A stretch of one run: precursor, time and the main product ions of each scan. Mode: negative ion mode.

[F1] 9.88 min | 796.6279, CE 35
mz,intensity
107.1389,5
112.9848,30
146.9603,52
174.9550,100
208.8662,9
249.3139,9
268.7051,8
525.1969,9
628.5214,12

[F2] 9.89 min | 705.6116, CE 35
mz,intensity
84.0091,100
105.9370,20
239.1826,20
243.2097,22
247.0294,20
278.1807,21
364.3596,25
613.2922,24
620.6015,98
666.8862,20

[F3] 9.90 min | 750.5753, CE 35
mz,intensity
101.0788,24
102.9561,100
103.8984,22
122.0005,30
169.9056,46
187.8118,44
221.2784,39
236.0885,45
310.1334,44
459.9435,45

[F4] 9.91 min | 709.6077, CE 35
mz,intensity
112.9856,100
131.1117,82
138.9180,87
217.1332,89
316.1874,92
632.5371,90

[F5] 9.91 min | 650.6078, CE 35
mz,intensity
82.9310,100
148.1810,71
174.9547,89
318.1839,63
463.8242,69
469.6551,74
531.1989,79
594.4003,92

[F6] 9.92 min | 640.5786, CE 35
mz,intensity
78.0793,31
104.8639,30
123.9898,41
164.9270,52
174.9551,100
199.0053,34
281.1292,37

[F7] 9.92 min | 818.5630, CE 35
mz,intensity
100.9078,36
102.9563,88
128.9789,57
139.1834,52
228.1967,66
292.1850,76
445.9247,74
516.2896,76
563.5716,100
752.8407,75

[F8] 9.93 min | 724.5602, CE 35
mz,intensity
103.0433,31
107.0236,28
112.9857,100
152.8439,31
241.1214,29
412.4894,30

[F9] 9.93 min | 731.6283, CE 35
mz,intensity
84.0090,24
462.2882,35
463.2902,53
521.4120,11
552.3388,25
553.3402,78
595.3896,63
646.6166,22
685.4377,100
685.6519,11

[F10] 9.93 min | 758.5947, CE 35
mz,intensity
110.9750,100
174.9554,19
196.1249,15
304.9135,26
411.2635,19
497.3826,17
526.7447,19
580.3604,29
688.9995,19
712.4572,43

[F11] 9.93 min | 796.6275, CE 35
mz,intensity
112.9849,28
127.0600,9
135.1709,9
143.9937,10
146.9603,56
174.9550,100
495.4060,13
543.8342,15
543.9990,16
694.7846,16

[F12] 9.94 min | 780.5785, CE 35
mz,intensity
100.9329,83
115.9200,45
158.9746,100
304.9136,7

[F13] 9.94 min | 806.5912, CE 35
mz,intensity
100.9326,15
115.9196,8
158.9742,17
627.5180,28
628.5208,100
760.6172,64

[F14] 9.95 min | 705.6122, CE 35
mz,intensity
84.0091,95
118.0819,26
158.1579,25
210.9260,25
297.7058,25
319.1616,25
321.7156,28
364.3589,29
456.9078,28
620.6028,100

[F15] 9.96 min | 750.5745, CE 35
mz,intensity
102.9561,100
114.0817,26
117.0594,25
122.9033,28
132.9295,27
207.9202,43
253.2513,47
336.0274,42

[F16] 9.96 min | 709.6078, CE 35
mz,intensity
112.9855,100
147.1132,44
177.0575,45
177.0663,43
302.7771,41
356.6776,50
395.0620,47
546.6074,44
579.1387,49
616.7928,51

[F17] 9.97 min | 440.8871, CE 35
mz,intensity
146.9604,34
174.9552,100
304.9126,88
327.8358,5

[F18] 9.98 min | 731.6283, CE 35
mz,intensity
84.0089,14
350.0143,10
462.2863,17
463.2901,48
552.3381,17
553.3412,60
594.3836,18
595.3884,49
646.6169,23
685.4388,100

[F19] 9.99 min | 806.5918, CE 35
mz,intensity
100.9329,8
115.9200,5
158.9745,10
627.5186,27
628.5212,100
760.6174,58

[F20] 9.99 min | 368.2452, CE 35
mz,intensity
74.0868,25
140.9556,23
205.1568,23
223.2371,23
224.0762,64
259.2603,26
296.0969,32
297.3174,23
324.0916,100
337.0554,24

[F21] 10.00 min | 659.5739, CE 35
mz,intensity
265.9931,8
375.2384,11
376.2396,10
387.0540,7
463.2880,14
480.2942,24
481.2980,100
511.3753,7
613.3943,79
640.8309,7

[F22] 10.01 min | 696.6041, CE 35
mz,intensity
104.0187,40
163.9289,37
174.9549,41
215.0393,36
238.9890,38
299.8035,34
603.2502,39
605.2113,38
650.6229,41
696.6032,100

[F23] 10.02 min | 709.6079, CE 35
mz,intensity
104.1397,47
112.9857,100
121.9347,44
173.9374,46
262.7348,47
326.7258,44
329.2596,52
379.8678,47
689.9258,42
693.6572,47

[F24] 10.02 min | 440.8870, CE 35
mz,intensity
146.9604,35
174.9552,100
276.1269,4
304.9127,94
376.3458,5

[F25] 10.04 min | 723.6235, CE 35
mz,intensity
88.9539,79
104.0487,82
133.1308,98
205.1381,85
214.8869,80
234.1704,82
302.2438,84
341.1702,100
399.0076,94
439.1566,92

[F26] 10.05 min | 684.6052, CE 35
mz,intensity
112.9849,19
219.0399,19
307.7267,20
505.3196,23
506.3201,28
507.3190,100
600.4221,17
639.4144,69
639.5567,20

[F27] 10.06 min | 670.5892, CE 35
mz,intensity
190.1992,65
371.1852,66
428.6733,67
490.9588,66
554.1845,70
630.0390,70
637.0324,66
655.1632,71
658.5135,79
670.5890,100

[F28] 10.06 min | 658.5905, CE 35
mz,intensity
375.2375,15
462.2846,12
480.2953,100
480.3347,4
612.3916,48

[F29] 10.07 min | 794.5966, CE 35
mz,intensity
93.0418,34
100.9329,100
101.1295,36
116.9252,52
158.9747,82
160.9318,55
169.9662,49
251.2922,71
499.2398,65
648.1866,72

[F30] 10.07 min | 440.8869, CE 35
mz,intensity
146.9604,35
165.1715,4
174.9552,100
201.8608,4
231.8829,4
245.0224,5
248.9223,5
304.9127,76
366.9800,5

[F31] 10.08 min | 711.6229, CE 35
mz,intensity
90.0335,76
112.9856,100
263.8706,80
413.2760,100
446.1986,84
599.3059,98
630.2020,77
637.1768,94
650.2980,78

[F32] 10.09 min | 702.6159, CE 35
mz,intensity
174.9555,39
222.9763,36
291.3175,35
304.9138,37
631.5891,35
702.6181,100

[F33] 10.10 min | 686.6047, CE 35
mz,intensity
135.9887,27
289.7587,27
306.1885,31
371.7843,27
373.2452,28
480.2917,30
508.3230,100
640.4203,37
673.7132,30
686.6005,46

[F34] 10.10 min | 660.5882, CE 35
mz,intensity
481.2965,46
482.2958,100
614.3932,93
626.4750,22
653.6187,24
660.5852,50

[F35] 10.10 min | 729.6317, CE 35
mz,intensity
83.2908,7
95.4520,6
109.4760,7
173.4055,100
188.5638,7
245.4422,7
278.6388,7
361.0041,7

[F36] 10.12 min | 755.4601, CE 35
mz,intensity
335.8842,10
406.6862,9
454.3328,9
483.0008,11
577.3579,88
600.6145,9
619.4052,47
682.0735,9
709.4546,100
709.6144,13

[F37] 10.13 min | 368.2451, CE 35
mz,intensity
199.0455,36
224.0759,78
233.2334,32
268.0652,31
296.0969,81
298.0927,29
324.0917,100
345.4134,30

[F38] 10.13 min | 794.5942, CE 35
mz,intensity
100.9330,52
115.9201,30
124.0538,25
158.9747,100
215.1840,32
218.1897,33
570.1120,36
758.3304,41

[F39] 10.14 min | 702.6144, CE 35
mz,intensity
110.0348,15
123.8352,16
171.0383,16
275.0403,16
304.9136,20
378.1263,16
452.7278,17
538.7796,17
666.6345,18
702.6191,100

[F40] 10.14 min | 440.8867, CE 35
mz,intensity
146.9604,43
174.9552,100
304.9125,85

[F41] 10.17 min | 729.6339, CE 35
mz,intensity
111.8904,88
130.8564,80
200.8943,99
262.0501,84
278.2710,90
416.8687,87
618.9077,100

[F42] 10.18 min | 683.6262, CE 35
mz,intensity
125.1305,4
379.3747,8
451.4166,4
503.7381,4
505.3182,100
635.6182,6
637.4146,59
637.6212,37

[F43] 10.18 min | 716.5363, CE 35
mz,intensity
86.8448,8
87.5726,9
173.4079,100
198.4337,7
202.5568,8
213.6526,9
318.0742,8
468.0478,10
632.9200,8

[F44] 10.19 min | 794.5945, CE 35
mz,intensity
99.9249,5
100.9329,80
115.9199,60
158.9745,100
179.8609,4
373.2318,6
602.4741,5
647.0865,5

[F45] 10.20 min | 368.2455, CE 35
mz,intensity
67.0333,31
70.9810,36
113.0023,37
224.0761,71
254.9797,37
296.0969,45
324.0918,100

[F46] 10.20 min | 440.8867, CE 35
mz,intensity
128.9717,5
146.9604,38
174.9552,99
278.2529,5
300.8163,5
304.9126,100

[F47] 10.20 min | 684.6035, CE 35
mz,intensity
112.9850,23
161.1160,9
235.1528,8
299.9589,9
505.3189,27
506.3206,100
638.4168,57

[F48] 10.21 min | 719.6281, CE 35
mz,intensity
84.0091,44
125.1297,16
144.0912,17
175.9396,17
280.9162,17
428.6767,17
627.5226,78
634.6151,32
655.5546,35
673.5667,100

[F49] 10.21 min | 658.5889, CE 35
mz,intensity
375.2374,18
462.2847,10
480.2951,100
612.3917,53

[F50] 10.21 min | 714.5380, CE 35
mz,intensity
162.9846,72
578.3659,94
632.7066,88
668.4128,100

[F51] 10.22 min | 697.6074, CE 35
mz,intensity
93.9134,91
111.0560,99
152.1721,96
161.1661,92
286.2174,93
398.0556,100
404.3355,96
420.8234,94
435.8112,93
443.8348,91

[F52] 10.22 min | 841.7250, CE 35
mz,intensity
277.2158,17
279.2313,19
281.2471,100
295.2261,8
299.2572,12
559.4724,19
705.4965,11
777.5471,26
795.5615,58
841.7250,62

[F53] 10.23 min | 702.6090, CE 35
mz,intensity
87.0560,51
89.9683,50
174.9557,97
304.9132,100
412.9644,65
430.8614,69
581.2625,62
630.7534,54
652.6429,66

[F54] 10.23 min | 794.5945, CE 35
mz,intensity
90.1253,5
100.9329,57
111.0004,6
115.9199,35
115.9236,5
116.1065,6
133.0497,8
158.9745,100
258.7523,9

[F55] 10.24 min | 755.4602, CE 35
mz,intensity
185.9414,11
279.2315,15
299.1248,11
481.4723,14
530.4513,11
577.3574,100
619.4034,47
702.2480,15
709.4534,96
709.6104,56

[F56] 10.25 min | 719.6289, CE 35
mz,intensity
121.8785,13
216.2465,14
232.0500,12
242.3030,14
250.3092,14
627.5231,80
655.5527,29
673.5653,100
691.4248,12
714.3781,13

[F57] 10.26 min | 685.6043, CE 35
mz,intensity
83.9232,27
112.9846,34
385.3290,30
506.3151,38
507.3171,100
554.4951,34
610.4235,36
639.4145,61
670.9071,33

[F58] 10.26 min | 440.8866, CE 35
mz,intensity
94.9912,5
118.0719,5
126.1215,6
146.9605,35
174.9552,100
304.9126,98

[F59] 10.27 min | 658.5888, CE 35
mz,intensity
375.2376,20
462.2845,12
480.2955,100
612.3922,52

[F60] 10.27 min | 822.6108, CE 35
mz,intensity
195.8614,74
198.0575,78
213.9685,88
227.0918,71
252.7148,100
301.0955,82
317.2349,99
397.3106,100
425.9256,89
482.5700,93

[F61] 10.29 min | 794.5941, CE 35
mz,intensity
109.9317,55
115.9202,78
138.9035,72
263.1031,79
335.7612,90
449.4597,83
505.3556,99
517.5333,95
534.6418,100
609.1702,97

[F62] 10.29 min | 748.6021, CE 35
mz,intensity
88.8910,53
88.9753,47
103.9107,55
124.9911,60
152.8371,76
188.0846,86
282.0760,84
299.3092,97
300.3505,100
336.6966,94

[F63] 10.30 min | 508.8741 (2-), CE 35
mz,intensity
146.9605,5
173.4004,7
173.4098,17
174.9549,57
304.9121,100
372.8993,11

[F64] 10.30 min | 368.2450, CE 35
mz,intensity
64.0322,25
184.9212,27
199.0436,38
224.0768,51
268.0644,29
288.0119,25
296.0977,45
304.2540,23
324.0915,100

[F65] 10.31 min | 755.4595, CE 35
mz,intensity
164.9274,11
185.8976,10
224.1214,12
266.9370,10
288.0002,11
324.2679,13
418.7130,11
577.3577,98
619.4043,52
709.4552,100

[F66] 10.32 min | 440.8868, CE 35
mz,intensity
146.9604,46
157.8136,4
174.9552,100
175.1970,4
206.0147,4
215.9882,4
304.9126,91
316.7058,4
372.9525,4
438.1082,5

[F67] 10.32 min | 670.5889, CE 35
mz,intensity
98.9663,83
159.0006,78
217.0658,100
304.7672,86
319.9278,91
355.6518,81
508.4698,83

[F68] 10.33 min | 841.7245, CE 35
mz,intensity
277.2160,17
281.2472,100
299.2582,10
517.8654,8
559.4705,17
563.4982,9
705.4948,23
777.5475,30
795.5610,66
841.7252,33

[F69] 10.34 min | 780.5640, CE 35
mz,intensity
208.8475,52
285.1133,48
296.1976,48
304.9117,100
334.3914,46
351.9282,57
383.0316,58
398.4519,53
399.7790,52
605.1649,56

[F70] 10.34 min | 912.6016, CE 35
mz,intensity
149.8494,4
296.0987,4
565.1675,5
589.5549,4
685.2382,5
745.5055,5
776.5470,22
850.5690,6
866.5969,100

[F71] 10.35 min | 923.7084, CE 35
mz,intensity
171.2164,61
277.7375,74
478.5471,100
506.4310,90
699.8382,87

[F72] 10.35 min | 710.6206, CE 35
mz,intensity
112.9858,100
156.8816,86
266.0401,78
291.6996,94
336.2347,100
358.8306,79

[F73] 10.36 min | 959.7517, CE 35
mz,intensity
125.0427,51
148.8444,55
150.8372,61
150.9388,66
197.2329,77
529.3900,85
609.6575,85
795.7261,85
866.5868,93
920.5902,100

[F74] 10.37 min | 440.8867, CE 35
mz,intensity
113.0167,4
146.9604,35
174.9552,100
277.7203,4
304.9127,74

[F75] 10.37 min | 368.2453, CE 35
mz,intensity
71.0029,31
224.0754,80
243.1141,37
296.0966,59
312.0634,32
324.0922,100

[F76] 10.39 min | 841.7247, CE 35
mz,intensity
240.1653,9
279.2312,10
281.2470,48
312.2580,9
566.8581,9
629.4205,10
705.4942,36
777.5476,40
795.5605,100
841.7261,23

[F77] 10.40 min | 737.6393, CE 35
mz,intensity
116.0542,40
120.1140,41
129.9768,43
136.9550,60
182.8025,60
224.1479,58
246.7251,76
306.7416,68
374.7224,65
601.4875,100

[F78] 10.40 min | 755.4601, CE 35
mz,intensity
169.0002,8
240.0797,8
286.7089,8
336.4102,8
413.9147,9
479.1401,8
577.3576,100
619.4058,30
709.4546,92
721.9398,9

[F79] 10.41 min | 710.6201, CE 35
mz,intensity
202.8964,81
223.7801,96
241.8822,100
248.0763,79
282.1112,94
287.3362,84
353.3783,96
436.0700,80
508.5414,97
596.4418,89

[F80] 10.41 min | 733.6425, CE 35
mz,intensity
84.0084,20
247.3114,14
388.1192,14
392.3878,20
462.3095,13
463.3114,22
500.2430,13
627.5186,100
648.6273,43
687.5760,86

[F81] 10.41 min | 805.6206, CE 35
mz,intensity
100.9330,75
115.9200,59
130.9827,6
158.9746,100
627.5192,6
628.5209,45
629.5229,32
630.5219,98
762.4254,8
762.6176,77

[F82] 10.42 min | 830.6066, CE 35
mz,intensity
112.9850,100
120.0691,17
180.9715,24
197.9380,17
231.9952,18
237.8660,16
400.0818,19
427.2890,19
449.1440,18
496.1222,18

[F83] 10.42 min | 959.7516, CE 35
mz,intensity
96.9120,52
115.0606,55
120.8568,62
220.8951,90
347.0525,100
529.8808,89
723.3505,87
762.9780,85
826.1808,90

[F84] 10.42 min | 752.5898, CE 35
mz,intensity
102.8611,13
102.9561,100
107.8604,14
130.9480,18
158.0330,20
182.1944,22
327.7399,24
538.5660,20
623.7564,26
706.4993,49

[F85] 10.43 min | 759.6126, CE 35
mz,intensity
112.9850,84
175.8405,36
233.2077,34
249.2788,37
266.7597,40
268.9834,36
496.2270,46
500.4640,42
627.5203,100
756.5665,49

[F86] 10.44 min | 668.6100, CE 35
mz,intensity
274.2713,100
443.3386,95
541.4365,97
623.2877,100

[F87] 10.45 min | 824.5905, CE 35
mz,intensity
146.9603,56
174.9550,100
510.4298,6
553.7634,5
602.7989,5
633.1712,5
634.2471,6
688.4854,6
757.2623,5
778.5366,45

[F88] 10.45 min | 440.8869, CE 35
mz,intensity
146.9603,31
174.9552,100
304.9125,79
370.0246,4
428.4864,4

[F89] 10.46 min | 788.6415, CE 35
mz,intensity
96.9594,15
139.0062,100
177.8052,5
205.9817,5
267.7905,5
306.7822,5
338.0932,4
466.2026,5
587.6377,5
645.4617,5

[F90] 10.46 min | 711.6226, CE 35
mz,intensity
124.8819,100
180.9978,87
217.1828,79
231.0001,79
259.8034,89
312.1660,88
357.3381,79
371.0189,84
572.9344,87
689.4094,87

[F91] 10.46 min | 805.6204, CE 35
mz,intensity
100.9328,89
115.9198,52
130.9826,9
158.9744,100
627.5195,4
628.5206,27
629.5208,19
630.5213,58
762.4197,4
762.6174,46

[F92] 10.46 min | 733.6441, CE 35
mz,intensity
84.0084,39
238.9130,12
330.1306,14
334.8381,13
392.3887,17
456.3900,13
580.2883,13
627.5184,100
648.6273,72
687.5759,95

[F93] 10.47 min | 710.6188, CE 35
mz,intensity
83.0022,79
112.9277,88
112.9853,81
126.1257,84
161.9315,79
381.1047,88
483.3918,100
687.2981,84

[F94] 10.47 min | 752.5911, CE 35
mz,intensity
102.9561,100
112.9850,16
348.8983,20
385.1779,19
452.7839,19
599.8069,20
607.1500,20
696.0384,17
706.4981,19
743.3351,19

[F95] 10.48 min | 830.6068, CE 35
mz,intensity
94.9828,4
112.9849,100
166.8118,9
180.9718,11
239.2353,11
243.8722,8
247.0251,10
394.3452,10
794.5572,12

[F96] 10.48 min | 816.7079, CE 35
mz,intensity
123.8668,55
191.0936,58
192.0338,59
253.2159,82
279.2312,87
281.2472,100
340.4170,71
347.8529,68
556.1249,76
759.7450,82

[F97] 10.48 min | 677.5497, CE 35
mz,intensity
104.9409,2
245.0443,1
318.8800,2
334.0099,2
336.2460,1
365.2466,4
389.2481,3
561.9785,1
616.2362,1
677.5492,100

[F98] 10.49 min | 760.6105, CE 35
mz,intensity
99.9046,7
100.0957,5
110.9750,100
147.8153,8
154.1537,9
195.9299,10
275.9589,9
288.9162,8
390.8725,11
628.5226,15

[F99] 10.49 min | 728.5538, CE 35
mz,intensity
111.8847,96
191.0015,92
200.1889,92
512.2072,98
624.0104,100

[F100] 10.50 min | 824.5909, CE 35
mz,intensity
109.9375,6
125.1532,7
146.9603,58
168.1440,9
174.9550,92
181.9536,9
184.0818,10
649.3725,12
778.5359,100

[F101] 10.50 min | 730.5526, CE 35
mz,intensity
173.0399,8
439.4694,8
447.2796,9
462.2879,90
552.3387,83
594.3854,48
684.4359,100

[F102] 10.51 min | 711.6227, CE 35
mz,intensity
98.0799,19
174.9561,59
181.8520,19
250.1670,22
304.9147,100
435.0207,21
464.1615,20
489.6878,23
534.0574,20
553.0949,26

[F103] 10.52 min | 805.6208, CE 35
mz,intensity
100.9330,38
115.9200,20
158.9746,42
627.5201,7
628.5212,45
629.5214,41
630.5219,92
653.2233,6
672.5229,6
762.6182,100

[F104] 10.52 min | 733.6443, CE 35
mz,intensity
84.0085,15
312.8490,13
392.3885,18
479.5110,14
499.0369,14
573.5618,14
627.5194,78
648.6287,34
687.4328,29
687.5756,100

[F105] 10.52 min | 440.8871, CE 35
mz,intensity
115.9624,4
146.9604,34
174.9552,100
231.1437,5
302.7697,4
304.9127,90
398.2382,4

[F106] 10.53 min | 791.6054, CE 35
mz,intensity
93.9066,6
97.0708,5
127.8643,6
283.3245,9
387.9273,8
505.7482,8
619.5667,11
627.5191,23
655.5499,100
745.5992,79

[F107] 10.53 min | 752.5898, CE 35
mz,intensity
91.0418,59
102.9563,76
104.0827,49
105.0339,59
108.0136,54
115.0256,52
127.1279,65
171.0485,71
497.3147,100
591.5025,94

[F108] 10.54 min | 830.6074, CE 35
mz,intensity
110.9749,53
112.9852,63
271.3327,67
407.9753,64
430.8341,69
444.4761,70
518.3913,81
616.9516,76
662.1675,76
794.5593,100

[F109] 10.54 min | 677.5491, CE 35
mz,intensity
89.0307,1
148.9784,1
267.2680,1
356.2850,1
365.2467,4
389.2469,3
425.2684,1
484.2898,1
495.4402,1
677.5488,100

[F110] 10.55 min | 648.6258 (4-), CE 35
mz,intensity
173.4020,100
173.4116,56
348.7473,23
480.2957,38
556.4617,28
612.3946,45
648.6277,22
965.1915,24
1081.5486,21
1231.7491,22

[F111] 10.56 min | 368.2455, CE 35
mz,intensity
73.9878,21
77.9959,24
104.0794,21
106.8807,25
194.8391,25
224.0761,70
280.3155,24
296.0969,40
311.0764,24
324.0921,100

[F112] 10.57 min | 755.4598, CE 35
mz,intensity
186.9965,13
219.7528,14
289.7429,14
293.8596,14
378.1899,16
492.0268,17
568.7155,17
577.3578,99
619.4052,46
709.4539,100

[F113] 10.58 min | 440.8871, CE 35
mz,intensity
146.9605,26
174.9552,100
304.9126,82

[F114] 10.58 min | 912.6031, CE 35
mz,intensity
776.5469,22
866.5974,100

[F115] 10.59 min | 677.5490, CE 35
mz,intensity
163.9191,4
220.8810,4
228.0877,4
254.0223,4
389.2489,4
677.5494,100

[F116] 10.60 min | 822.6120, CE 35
mz,intensity
91.0528,27
92.9821,26
100.9329,81
113.9029,35
115.9203,52
133.8298,43
158.9743,100
196.0336,52
218.9428,50

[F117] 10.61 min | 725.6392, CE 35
mz,intensity
123.9548,82
128.1732,69
205.2624,78
315.3266,69
354.9786,72
461.1900,79
485.3609,87
548.3750,87
676.2777,100

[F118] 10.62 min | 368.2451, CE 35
mz,intensity
74.9144,24
84.0540,23
104.9068,26
129.9879,24
156.9978,23
190.8869,26
199.0441,41
224.0762,55
296.0969,37
324.0917,100

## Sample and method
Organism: Homo sapiens
Acquired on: Obitrap ID-X Tribrid
Study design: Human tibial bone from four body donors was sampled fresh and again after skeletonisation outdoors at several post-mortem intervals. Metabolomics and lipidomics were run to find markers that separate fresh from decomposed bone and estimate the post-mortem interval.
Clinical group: deceased body donor
Time: 872 days post-mortem
Method: HILIC, negative ESI, metabolomics
Decomposition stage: Skeletonised
Material: tibial bone
Dataset: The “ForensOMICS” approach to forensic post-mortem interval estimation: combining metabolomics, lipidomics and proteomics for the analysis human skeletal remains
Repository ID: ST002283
